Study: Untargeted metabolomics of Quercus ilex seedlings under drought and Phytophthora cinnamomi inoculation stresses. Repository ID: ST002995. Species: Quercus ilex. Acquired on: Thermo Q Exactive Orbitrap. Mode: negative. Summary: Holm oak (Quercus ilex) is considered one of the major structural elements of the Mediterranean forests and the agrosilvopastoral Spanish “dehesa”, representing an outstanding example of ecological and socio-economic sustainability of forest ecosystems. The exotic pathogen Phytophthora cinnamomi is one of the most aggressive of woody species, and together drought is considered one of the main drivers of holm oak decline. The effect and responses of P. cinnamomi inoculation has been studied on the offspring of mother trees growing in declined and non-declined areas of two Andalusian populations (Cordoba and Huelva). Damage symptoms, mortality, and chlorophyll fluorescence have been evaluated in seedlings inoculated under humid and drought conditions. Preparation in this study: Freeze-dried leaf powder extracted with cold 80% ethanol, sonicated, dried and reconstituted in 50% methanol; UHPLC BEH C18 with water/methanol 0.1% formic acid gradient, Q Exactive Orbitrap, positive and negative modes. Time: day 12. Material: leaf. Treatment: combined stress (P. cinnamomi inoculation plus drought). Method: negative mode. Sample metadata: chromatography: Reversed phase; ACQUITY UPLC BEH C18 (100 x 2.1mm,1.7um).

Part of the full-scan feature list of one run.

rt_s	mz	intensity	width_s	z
234	232.9442	7.5e5	12	-
234	720.1586	7.4e5	8	2
234	311.0771	6.8e5	5	-
235	249.1342	2.0e6	4	1
235	495.0781	1.3e6	5	1
235	259.0586	6.8e5	3	-
235	383.1192	6.2e5	4	-
235	229.0690	6.0e5	3	-
235	203.1288	4.6e5	4	-
235	226.9274	4.2e5	21	-
235	433.1350	4.1e5	4	-
235	721.1400	3.8e6	6	1
235	401.1087	1.1e6	5	1
235	819.1180	5.5e5	4	1
236	389.0877	1.1e6	5	1
236	309.1190	7.1e5	3	-
237	633.0731	2.9e6	5	1
237	393.0495	1.7e6	5	1
237	241.0716	1.3e6	4	-
237	316.0327	1.3e6	4	2
237	357.0825	1.1e6	8	1
237	222.0770	8.0e5	3	-
237	400.0356	4.8e5	6	2
237	435.1293	4.0e5	4	-
237	355.1507	3.5e5	5	-
238	865.1984	3.0e6	4	1
238	112.9822	2.5e6	9	-
238	723.1561	1.9e6	5	1
238	591.1142	1.8e6	5	1
238	210.0407	1.7e6	4	-
238	481.1351	8.7e5	4	-
238	611.0672	4.4e5	6	-
238	189.0767	4.2e5	7	-
238	399.1507	3.8e5	3	-
238	461.1301	3.6e5	4	-
239	662.0415	1.1e6	7	2
239	389.1084	8.3e5	3	-
239	890.1259	5.5e5	12	-
239	343.1031	5.3e5	3	-
239	517.1769	5.2e5	3	-
